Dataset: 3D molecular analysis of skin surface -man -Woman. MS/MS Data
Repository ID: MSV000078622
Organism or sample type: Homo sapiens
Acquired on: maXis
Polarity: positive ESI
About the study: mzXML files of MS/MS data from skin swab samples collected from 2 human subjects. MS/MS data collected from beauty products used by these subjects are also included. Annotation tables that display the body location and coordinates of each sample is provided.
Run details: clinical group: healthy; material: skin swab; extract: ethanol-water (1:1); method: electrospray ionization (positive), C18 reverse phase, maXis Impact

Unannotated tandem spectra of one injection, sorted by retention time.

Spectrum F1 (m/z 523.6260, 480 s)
mass/charge	I (%)
521.3448	100
211.0953	73
455.2107	51
499.6081	50
499.3045	46
359.0384	45
184.8972	40
411.2915	40
128.0544	38
375.8689	38
380.1630	38
404.9125	38
499.6526	38
500.3102	37

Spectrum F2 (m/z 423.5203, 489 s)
mass/charge	I (%)
417.7147	100
353.2393	98
291.1395	86
354.2459	86
135.0862	84
384.9169	82
405.3835	79
261.0645	73
322.3141	62
214.9137	61
279.2618	57
421.2887	57
381.8236	54
385.2058	54

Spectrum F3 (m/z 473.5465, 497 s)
mass/charge	I (%)
270.9796	100
457.3635	92
135.0213	89
227.9034	86
299.1308	85
261.2051	83
471.3278	80
397.3152	67
245.0566	64
471.3616	64
298.8108	62
328.1446	58
389.9058	58
470.3477	58

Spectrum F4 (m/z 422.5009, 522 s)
mass/charge	I (%)
420.2349	100
268.2687	96
354.8931	90
216.9240	84
357.0480	78
377.9795	78
175.1379	73
366.1702	71
386.4595	71
411.8018	71
403.3382	67
259.1284	63
288.9122	63
353.2645	61

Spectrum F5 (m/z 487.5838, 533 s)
mass/charge	I (%)
485.3539	100
485.2872	83
352.8900	45
476.3642	39
485.7856	34
444.2414	33
216.9236	31
265.9562	31
484.8703	31
317.1183	28
447.4133	26
82.0167	26
296.0918	26
479.5409	25

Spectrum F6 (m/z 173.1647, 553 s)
mass/charge	I (%)
161.1815	100
171.1255	76
158.1514	74
141.0259	64
160.1573	38

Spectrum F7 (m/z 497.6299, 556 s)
mass/charge	I (%)
227.0306	100
495.5256	29
495.0327	27
363.0524	18
495.8136	17
472.2210	16
133.8646	13
228.0421	13
494.4762	13
166.1491	12
472.4589	12
495.5551	12
495.4098	11
336.9202	11

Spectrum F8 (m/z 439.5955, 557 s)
mass/charge	I (%)
437.3904	100
256.0780	21
261.8971	20
428.9265	19
216.9873	18
289.0357	17
372.0822	17
437.3383	17
220.0674	16
341.9471	15
157.9570	14
300.7743	13
395.0398	13
135.0507	13

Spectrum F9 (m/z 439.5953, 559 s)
mass/charge	I (%)
437.3927	100
437.4377	63
176.9702	59
301.0881	43
336.2811	42
322.7316	39
274.7593	38
218.9968	36
395.3202	36
173.1340	35
227.0295	35
403.1295	35
199.1646	31
253.8343	29

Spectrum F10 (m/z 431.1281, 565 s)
mass/charge	I (%)
226.9507	100
158.9612	24
227.9519	18
429.3148	16
110.0805	13
228.9503	12
244.1018	12
411.4395	11
289.0894	10
362.9215	10
428.2274	9
197.0503	9
363.9284	9
429.2451	9

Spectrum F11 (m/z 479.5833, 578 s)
mass/charge	I (%)
476.3225	100
133.0796	76
298.9731	67
177.1091	58
349.1789	55
376.3345	55
409.1423	55
184.8931	54
477.2349	54
134.9985	49
301.8631	46
477.3740	46
477.4088	43
477.2810	42

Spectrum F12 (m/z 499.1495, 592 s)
mass/charge	I (%)
226.9499	100
362.9251	75
158.9643	31
430.9126	29
496.8340	25
158.0233	12
496.5945	11
451.2347	10
294.9369	10
364.9376	10
363.9232	9
301.1296	9
228.9586	8
284.9960	8

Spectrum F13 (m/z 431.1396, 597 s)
mass/charge	I (%)
226.9515	100
362.9276	17
228.9635	16
93.0449	14
213.2324	12
227.9548	12
429.3111	12
158.9619	12
217.1053	12
389.3692	12
429.3486	11
294.9364	10
133.0900	10
429.2250	10

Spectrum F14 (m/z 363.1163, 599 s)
mass/charge	I (%)
226.9513	100
361.1438	19
158.9639	15
226.2557	9
211.0847	9
294.9336	9
119.9156	8
119.0022	7
361.1935	7
295.9334	6
361.2351	6
228.9663	5
306.2910	5
227.9468	5

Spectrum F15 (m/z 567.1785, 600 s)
mass/charge	I (%)
226.9530	100
362.9232	87
223.1921	26
225.1165	24
255.9308	24
498.8860	19
127.9684	18
363.9360	17
529.3672	17
336.2834	16
243.9345	16
431.9077	15
498.3129	15
487.3146	15

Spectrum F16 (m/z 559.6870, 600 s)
mass/charge	I (%)
526.3409	100
491.9242	88
226.9502	83
538.2302	76
557.6890	74
557.4259	71
227.9946	67
557.0596	57
252.8684	55
556.1724	55
379.1574	53
422.8829	50
523.2996	38
422.9688	34

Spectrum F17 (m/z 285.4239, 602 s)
mass/charge	I (%)
243.8850	100
227.1333	57
149.1366	55
116.8480	51
181.1631	49
241.2509	48
121.0993	47
201.1840	45
221.0158	44
220.9833	42
243.2329	42
139.0754	41
195.1760	41
131.1071	39

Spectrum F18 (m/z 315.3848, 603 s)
mass/charge	I (%)
253.0933	100
313.3195	93
313.1294	89
313.2068	87
226.9594	76
236.1939	67
286.1240	53

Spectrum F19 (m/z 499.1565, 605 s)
mass/charge	I (%)
226.9509	100
362.9288	28
404.0476	25
294.9427	22
433.2039	21
430.9156	20
458.9449	20
158.9597	18
311.0454	18
296.9888	17
428.7305	17
184.8888	17
98.8699	15
227.9497	15

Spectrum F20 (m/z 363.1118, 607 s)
mass/charge	I (%)
226.9510	100
158.9646	83
90.9779	36
297.1600	27
295.0919	25
227.9888	23
227.0225	23
326.0191	20
354.4114	15
246.9272	6
